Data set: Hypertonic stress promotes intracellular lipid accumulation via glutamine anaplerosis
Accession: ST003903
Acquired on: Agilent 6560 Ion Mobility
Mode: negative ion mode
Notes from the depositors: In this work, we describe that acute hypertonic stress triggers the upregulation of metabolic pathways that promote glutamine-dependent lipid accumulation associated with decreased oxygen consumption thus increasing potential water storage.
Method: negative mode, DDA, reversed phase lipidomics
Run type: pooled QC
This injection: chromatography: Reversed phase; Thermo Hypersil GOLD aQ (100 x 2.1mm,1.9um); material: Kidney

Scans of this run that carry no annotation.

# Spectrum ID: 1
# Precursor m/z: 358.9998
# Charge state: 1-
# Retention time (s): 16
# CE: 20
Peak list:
339.0052 = 26
322.0372 = 9
315.0812 = 4
291.7220 = 14
279.8022 = 13
279.0619 = 3
279.0061 = 54
278.9836 = 58
268.7890 = 7
259.0356 = 6
258.9826 = 100
255.7711 = 3
251.2661 = 6
246.2753 = 4
230.9853 = 27
226.9893 = 6
224.8522 = 3
195.0818 = 3
160.1068 = 3
153.1421 = 4
139.0005 = 57
112.8577 = 3

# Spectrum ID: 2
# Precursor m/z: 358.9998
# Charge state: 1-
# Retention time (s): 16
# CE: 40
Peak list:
357.3731 = 12
357.3254 = 5
347.4252 = 11
333.8735 = 5
316.9972 = 6
313.0172 = 6
308.3475 = 4
290.9802 = 25
288.2762 = 4
274.8534 = 24
259.8416 = 5
253.0881 = 5
246.9650 = 4
246.8603 = 30
210.1033 = 8
207.7565 = 5
207.2406 = 8
205.1936 = 4
204.8700 = 5
202.0582 = 4
198.0025 = 34
195.7965 = 4
179.0195 = 8
164.9199 = 4
138.9978 = 100
129.1206 = 5
125.9340 = 11
104.9916 = 43

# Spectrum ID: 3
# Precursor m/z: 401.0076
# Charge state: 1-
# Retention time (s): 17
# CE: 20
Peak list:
370.1842 = 6
366.1729 = 10
351.9893 = 7
349.8461 = 6
321.0584 = 8
316.9852 = 61
303.9798 = 8
291.8289 = 7
290.1090 = 6
282.9769 = 47
279.9025 = 7
277.0075 = 14
263.8698 = 6
260.9961 = 100
256.9523 = 13
246.9885 = 73
237.0128 = 78
230.0058 = 11
229.0032 = 88
210.0025 = 7
203.9604 = 8
203.0428 = 6
191.8613 = 11
183.1780 = 8
170.9890 = 70
112.9831 = 94
109.1328 = 6
108.1259 = 10

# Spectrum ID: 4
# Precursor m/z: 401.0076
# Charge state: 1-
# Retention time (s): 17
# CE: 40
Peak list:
340.9877 = 53
330.1933 = 20
330.1486 = 6
329.3279 = 12
323.1487 = 6
302.9259 = 9
293.0189 = 34
289.1268 = 7
279.2622 = 8
274.2831 = 6
273.0149 = 8
253.9045 = 7
234.2153 = 16
233.0052 = 55
226.9937 = 31
215.0761 = 10
188.0184 = 64
157.1924 = 8
156.9910 = 56
142.1674 = 6
140.9017 = 8
136.9514 = 6
133.8543 = 11
127.9264 = 17
125.0758 = 8
125.0555 = 7
125.0192 = 100
104.9949 = 26

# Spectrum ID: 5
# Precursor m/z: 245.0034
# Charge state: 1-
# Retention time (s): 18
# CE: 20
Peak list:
238.0366 = 7
218.2130 = 10
211.0619 = 6
209.9975 = 7
208.2227 = 10
207.0905 = 7
204.9950 = 100
204.2137 = 12
197.2196 = 8
196.0788 = 15
191.8463 = 27
186.1212 = 6
170.8360 = 7
167.0340 = 7
155.8691 = 6
155.0184 = 28
152.0631 = 7
150.9163 = 29
145.9858 = 76
140.0199 = 11
136.9964 = 43
133.0142 = 7
132.9907 = 99
130.1300 = 7
122.0344 = 6
118.8637 = 7
110.9784 = 15
109.1074 = 7

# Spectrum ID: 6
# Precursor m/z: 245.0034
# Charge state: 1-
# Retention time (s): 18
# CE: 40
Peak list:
208.8225 = 3
173.9246 = 3
170.1655 = 9
146.0236 = 6
141.1205 = 5
138.1584 = 4
136.8916 = 50
127.0509 = 4
123.9817 = 4
123.0045 = 33
119.9145 = 100
117.8764 = 4
105.8814 = 4

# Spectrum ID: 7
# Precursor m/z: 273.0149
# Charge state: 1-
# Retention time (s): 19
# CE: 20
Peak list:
270.1301 = 4
262.9500 = 4
261.8631 = 5
256.0391 = 5
247.0460 = 5
245.3113 = 5
244.0880 = 6
240.9906 = 7
236.9899 = 9
221.9627 = 11
218.9737 = 9
216.8387 = 5
208.8604 = 4
204.2137 = 6
198.8586 = 5
194.0878 = 5
181.9660 = 5
156.0069 = 5
150.9163 = 5
149.0683 = 7
143.1100 = 7
143.0975 = 11
143.0701 = 100
134.8439 = 4
124.0630 = 6
123.9126 = 5
122.1381 = 4
114.9133 = 5

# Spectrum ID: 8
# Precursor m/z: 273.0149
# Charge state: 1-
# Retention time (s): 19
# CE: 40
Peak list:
266.0032 = 5
243.1759 = 4
241.9792 = 6
238.0385 = 9
235.8231 = 10
233.0786 = 4
233.0377 = 9
233.0080 = 100
216.8029 = 7
211.2488 = 11
208.9559 = 4
203.2066 = 23
174.7922 = 8
167.7988 = 16
166.8678 = 5
164.9856 = 23
163.8768 = 4
156.0851 = 9
148.1698 = 10
148.0598 = 6
134.1021 = 4
126.9217 = 3
125.9209 = 6
120.0454 = 6
105.0993 = 9

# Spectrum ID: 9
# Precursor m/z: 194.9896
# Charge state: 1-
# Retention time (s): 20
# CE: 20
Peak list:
186.8001 = 24
185.0879 = 21
182.8441 = 60
180.8047 = 52
177.1304 = 28
173.9521 = 64
165.0628 = 48
164.9021 = 20
164.0927 = 22
157.0291 = 56
139.1737 = 73
133.1134 = 32
126.1393 = 29
119.0836 = 100
116.9647 = 20
116.8407 = 20
116.1202 = 32
108.0207 = 20
105.9422 = 41
105.9314 = 24

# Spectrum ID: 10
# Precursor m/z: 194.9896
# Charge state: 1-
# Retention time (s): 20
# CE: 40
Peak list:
188.8632 = 7
177.0518 = 8
174.2090 = 13
167.8348 = 14
155.8018 = 9
147.9160 = 10
137.9787 = 13
130.1538 = 8
127.0008 = 100
124.0630 = 7
123.0389 = 7
114.1388 = 10
108.9159 = 10
107.1457 = 13
101.8571 = 9

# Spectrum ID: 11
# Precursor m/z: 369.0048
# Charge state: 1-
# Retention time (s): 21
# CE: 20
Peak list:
366.8984 = 6
354.1263 = 4
351.2917 = 4
349.8593 = 12
334.0485 = 5
308.1339 = 3
307.7191 = 13
288.9822 = 27
277.2738 = 5
274.0544 = 4
265.1247 = 3
265.0410 = 8
251.1228 = 3
244.9839 = 74
219.8028 = 6
216.9877 = 48
215.1679 = 5
215.1080 = 38
204.9844 = 100
202.9893 = 55
202.2213 = 3
190.9667 = 5
187.1335 = 65
186.1526 = 16
180.9170 = 8
144.8956 = 5
136.1551 = 5
113.0463 = 5

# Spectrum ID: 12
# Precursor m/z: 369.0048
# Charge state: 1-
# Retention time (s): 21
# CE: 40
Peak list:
363.3708 = 4
363.3045 = 12
339.2967 = 30
329.1323 = 18
322.7239 = 11
319.0742 = 7
317.6723 = 6
286.0256 = 4
277.9747 = 5
249.8793 = 6
246.9815 = 72
242.3038 = 5
236.2591 = 5
230.9981 = 100
207.9827 = 61
201.7717 = 8
197.8171 = 6
184.9889 = 80
184.0071 = 5
179.9409 = 5
163.0164 = 70
160.0376 = 5
156.8679 = 6
154.9708 = 12
152.1103 = 11
147.9922 = 24
116.9465 = 11
108.8787 = 6

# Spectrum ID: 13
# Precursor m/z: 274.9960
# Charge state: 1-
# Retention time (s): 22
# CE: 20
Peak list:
267.2863 = 38
264.8817 = 34
259.9308 = 29
255.9390 = 31
247.1968 = 38
241.2086 = 57
239.1878 = 34
239.1644 = 34
236.9704 = 56
236.8312 = 31
231.1250 = 28
225.7495 = 76
225.2161 = 35
217.9051 = 93
212.7573 = 31
207.2056 = 28
200.8344 = 52
186.9950 = 59
178.1870 = 24
171.1966 = 61
162.1766 = 28
161.1731 = 48
156.0330 = 38
149.1320 = 100
145.9521 = 48
123.1623 = 55
119.9274 = 38
100.9181 = 45

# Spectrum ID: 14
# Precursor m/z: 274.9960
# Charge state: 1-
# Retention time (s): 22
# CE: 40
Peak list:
268.0428 = 11
266.3209 = 4
265.1025 = 3
263.0008 = 4
259.1527 = 10
250.8693 = 4
249.8463 = 15
242.2822 = 4
215.8775 = 4
214.8569 = 4
204.0001 = 15
202.2361 = 7
200.0714 = 3
189.9638 = 6
172.8395 = 3
172.1706 = 5
164.9926 = 100
161.8624 = 5
152.8143 = 8
147.8483 = 9
145.8429 = 6
140.9966 = 18
133.1095 = 4
121.1063 = 6
116.9932 = 51
105.0245 = 4
105.0031 = 54
103.0740 = 8

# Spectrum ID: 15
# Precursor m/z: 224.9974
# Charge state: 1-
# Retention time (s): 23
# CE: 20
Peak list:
219.8096 = 4
216.8797 = 4
208.0919 = 4
185.1550 = 17
182.9381 = 3
176.8159 = 3
169.9267 = 4
160.9834 = 8
131.8609 = 4
128.9921 = 100
109.0203 = 7
101.0299 = 4

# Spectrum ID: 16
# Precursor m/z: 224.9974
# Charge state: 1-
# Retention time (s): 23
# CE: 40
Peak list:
212.0935 = 15
205.9413 = 58
203.2460 = 17
200.1010 = 72
197.9476 = 100
193.9172 = 17
190.9045 = 13
190.0404 = 17
189.2123 = 12
184.9805 = 23
176.1785 = 10
172.9963 = 51
172.8442 = 21
168.0155 = 17
158.8379 = 48
151.1299 = 31
149.8376 = 10
143.1017 = 19
141.1660 = 17
138.1788 = 25
135.8997 = 10
129.0337 = 17
127.0392 = 27
115.0251 = 10
113.9202 = 13
109.8532 = 19
109.1167 = 12
101.9790 = 29

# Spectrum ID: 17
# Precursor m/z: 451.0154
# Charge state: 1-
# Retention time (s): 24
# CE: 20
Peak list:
431.0351 = 52
404.0622 = 11
397.9301 = 7
376.0180 = 26
371.1059 = 16
371.0189 = 22
370.9779 = 100
347.6974 = 9
323.0051 = 28
322.7560 = 9
307.1704 = 13
307.0181 = 26
287.0164 = 60
284.9858 = 8
279.1469 = 8
274.1794 = 8
269.0045 = 74
259.1527 = 20
243.7999 = 55
233.0000 = 43
224.0914 = 11
196.1810 = 10
195.9179 = 7
193.0140 = 9
180.1882 = 9
173.9934 = 9
149.1490 = 9
121.9615 = 6

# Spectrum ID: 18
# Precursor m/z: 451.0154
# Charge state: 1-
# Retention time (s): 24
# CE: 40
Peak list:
441.4759 = 6
431.2576 = 21
404.6845 = 7
402.2543 = 24
372.2018 = 7
330.9832 = 58
326.2179 = 51
302.9858 = 5
278.0849 = 8
268.9779 = 46
267.9904 = 46
267.0001 = 51
266.9812 = 90
258.9177 = 6
248.9513 = 6
243.8053 = 9
240.9872 = 59
237.0181 = 71
192.9871 = 10
178.9964 = 38
176.0955 = 5
143.0267 = 7
142.9913 = 46
137.0035 = 55
119.9602 = 7
116.9968 = 97
109.0196 = 6
108.9903 = 100

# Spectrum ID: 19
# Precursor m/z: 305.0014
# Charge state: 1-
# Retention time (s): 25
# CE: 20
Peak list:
285.0973 = 4
284.9701 = 4
282.0880 = 4
269.9702 = 5
256.9328 = 4
254.7778 = 5
219.7822 = 4
216.9872 = 18
202.0928 = 4
200.9418 = 3
199.1946 = 4
194.8296 = 4
191.1072 = 87
171.9539 = 4
164.8128 = 13
137.8645 = 20
129.0314 = 3
116.9974 = 100
113.0537 = 4
101.0299 = 4

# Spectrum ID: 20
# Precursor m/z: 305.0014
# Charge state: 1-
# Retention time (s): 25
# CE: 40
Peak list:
300.2934 = 48
298.2003 = 34
289.7912 = 61
288.3116 = 70
286.8553 = 39
278.7462 = 81
268.1396 = 28
265.1703 = 32
259.2367 = 38
258.1519 = 75
232.9533 = 33
226.8701 = 41
214.9690 = 70
214.1084 = 30
201.0118 = 91
194.9800 = 33
192.2323 = 59
188.1425 = 81
161.2084 = 27
154.8193 = 54
153.9035 = 43
120.1179 = 100
117.9104 = 27
106.8854 = 38
105.0892 = 40
104.8998 = 43
103.8520 = 49
102.9540 = 43

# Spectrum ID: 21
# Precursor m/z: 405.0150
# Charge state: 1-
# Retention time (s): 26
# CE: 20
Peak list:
403.4894 = 5
367.9047 = 7
366.0113 = 19
353.4388 = 8
349.1414 = 12
320.0003 = 6
316.2672 = 6
304.9870 = 34
297.2226 = 8
284.9710 = 73
282.0019 = 47
281.0037 = 100
276.9866 = 46
268.7239 = 8
262.0038 = 10
258.9401 = 5
256.2516 = 7
241.7413 = 5
240.9807 = 19
198.1141 = 10
189.0551 = 30
180.9868 = 15
178.9722 = 13
154.9924 = 5
151.8831 = 10
125.8936 = 5
111.0045 = 12
109.0674 = 63

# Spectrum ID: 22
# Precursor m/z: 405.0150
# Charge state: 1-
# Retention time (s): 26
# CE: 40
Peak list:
403.3358 = 11
400.3320 = 10
389.9381 = 11
385.4269 = 12
359.8028 = 11
355.9467 = 27
343.0390 = 32
323.3988 = 11
317.7900 = 15
316.2857 = 11
293.1012 = 10
289.7834 = 14
265.2326 = 18
249.0932 = 56
241.1957 = 21
216.9747 = 91
207.9823 = 11
202.9240 = 10
201.7618 = 35
198.0407 = 11
194.9899 = 100
191.0387 = 30
190.9886 = 61
190.9426 = 21
176.1970 = 15
158.1333 = 15
125.0252 = 13
114.8797 = 13

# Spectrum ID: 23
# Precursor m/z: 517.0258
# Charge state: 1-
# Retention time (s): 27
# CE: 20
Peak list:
513.0812 = 19
471.2624 = 27
470.6589 = 9
465.7465 = 8
459.3385 = 9
459.0669 = 62
457.3289 = 15
453.2191 = 16
431.3160 = 32
415.0607 = 26
414.9744 = 43
376.9842 = 44
375.3980 = 10
373.0042 = 100
369.8611 = 8
352.9740 = 30
344.9809 = 54
341.6626 = 43
325.6966 = 11
318.2065 = 87
315.9711 = 66
294.0663 = 22
290.3045 = 8
282.9811 = 18
186.0216 = 26
185.0018 = 63
166.9884 = 49
127.0108 = 44

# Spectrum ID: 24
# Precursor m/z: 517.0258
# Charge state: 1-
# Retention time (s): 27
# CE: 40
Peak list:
503.0892 = 6
492.9641 = 8
484.3871 = 7
463.4459 = 9
456.9646 = 7
447.9740 = 33
389.2519 = 7
377.8810 = 6
368.9774 = 71
352.9849 = 59
347.9179 = 7
330.6544 = 18
308.0398 = 34
303.0046 = 15
302.9807 = 45
288.2215 = 37
269.0022 = 64
255.0159 = 56
252.9910 = 14
227.9594 = 8
222.0002 = 71
215.2189 = 7
215.0085 = 31
205.0300 = 100
153.1024 = 6
147.0884 = 9
122.9348 = 6
100.9461 = 9

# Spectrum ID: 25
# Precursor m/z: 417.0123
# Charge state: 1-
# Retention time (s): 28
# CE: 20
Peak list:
383.0077 = 9
374.0789 = 7
360.8260 = 36
352.2698 = 9
336.9910 = 29
335.9618 = 5
329.0015 = 25
312.9803 = 5
310.0165 = 7
297.9185 = 24
294.9672 = 25
294.0067 = 5
289.0534 = 7
289.0062 = 100
280.8922 = 8
278.0117 = 38
277.0107 = 19
272.9906 = 61
262.0432 = 7
250.9913 = 53
230.7328 = 5
217.7510 = 6
199.7667 = 7
171.8904 = 18
170.8071 = 9
160.8819 = 5
151.0018 = 69
109.0645 = 63

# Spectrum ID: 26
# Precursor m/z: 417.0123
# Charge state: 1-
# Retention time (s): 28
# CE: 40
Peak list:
413.0148 = 14
396.4183 = 10
383.9906 = 10
373.3261 = 6
346.7451 = 7
322.0310 = 7
320.9338 = 6
315.8160 = 6
309.9492 = 6
279.3515 = 28
275.1177 = 9
274.9341 = 10
273.0191 = 14
272.9977 = 58
268.9961 = 100
252.9854 = 83
229.0630 = 8
200.9972 = 50
197.0036 = 73
193.0051 = 54
180.1649 = 8
168.9945 = 42
151.0188 = 10
133.1698 = 7
125.0945 = 68
116.9913 = 6
107.8870 = 16
100.1060 = 15

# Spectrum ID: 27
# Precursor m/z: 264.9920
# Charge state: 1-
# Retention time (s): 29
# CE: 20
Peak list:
245.9052 = 13
241.0121 = 8
238.1869 = 44
234.7545 = 8
233.1751 = 4
229.0051 = 7
225.8775 = 5
207.9118 = 9
203.9306 = 7
201.0858 = 4
197.0008 = 31
192.0154 = 4
185.0245 = 57
174.0851 = 5
172.8833 = 5
163.7967 = 6
161.0897 = 44
157.0119 = 16
156.9878 = 100
151.1195 = 5
149.9015 = 9
148.8651 = 6
128.1270 = 6
126.0028 = 4
120.0531 = 7
119.8855 = 14
111.0187 = 4
110.9601 = 8

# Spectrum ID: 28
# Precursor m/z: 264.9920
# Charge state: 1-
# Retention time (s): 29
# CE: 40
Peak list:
259.2744 = 7
257.1143 = 5
256.9133 = 7
255.0887 = 8
253.0692 = 4
252.7287 = 7
240.1224 = 9
238.9064 = 9
233.1379 = 7
223.9993 = 46
217.9819 = 11
195.0140 = 5
187.0188 = 4
183.2251 = 5
173.8283 = 6
156.1285 = 5
145.1761 = 8
144.8286 = 6
144.0265 = 17
143.0600 = 4
139.1662 = 4
135.9755 = 7
130.9330 = 100
130.8369 = 8
123.0046 = 35
118.9357 = 11
111.9879 = 5
102.0248 = 7

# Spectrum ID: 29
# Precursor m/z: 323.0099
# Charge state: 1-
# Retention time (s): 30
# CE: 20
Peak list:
294.9420 = 7
293.2858 = 3
283.0127 = 49
278.8854 = 3
271.7727 = 11
263.9884 = 6
262.9613 = 3
255.2303 = 53
253.8962 = 3
248.7819 = 3
238.0763 = 7
238.0438 = 100
236.7617 = 4
234.9197 = 5
219.9472 = 5
211.9956 = 26
203.1172 = 3
198.9950 = 30
196.2116 = 3
191.1733 = 3
189.8968 = 3
173.0029 = 29
168.0061 = 5
162.8370 = 3
161.9863 = 14
129.0811 = 6
119.9655 = 3
119.8420 = 3

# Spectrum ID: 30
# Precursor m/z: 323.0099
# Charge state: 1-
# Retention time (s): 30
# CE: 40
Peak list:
292.7323 = 4
281.8603 = 6
274.8146 = 4
264.1466 = 5
259.8192 = 8
254.8444 = 4
250.8309 = 7
245.8289 = 7
238.0312 = 6
237.2431 = 4
235.8851 = 7
225.2170 = 4
225.1971 = 21
214.9865 = 75
206.9845 = 52
200.9379 = 3
195.0723 = 7
195.0140 = 12
194.9850 = 36
189.8776 = 3
173.9750 = 7
173.0819 = 4
164.9949 = 100
153.9381 = 5
130.0467 = 7
109.9188 = 5
108.0496 = 3
105.9361 = 4
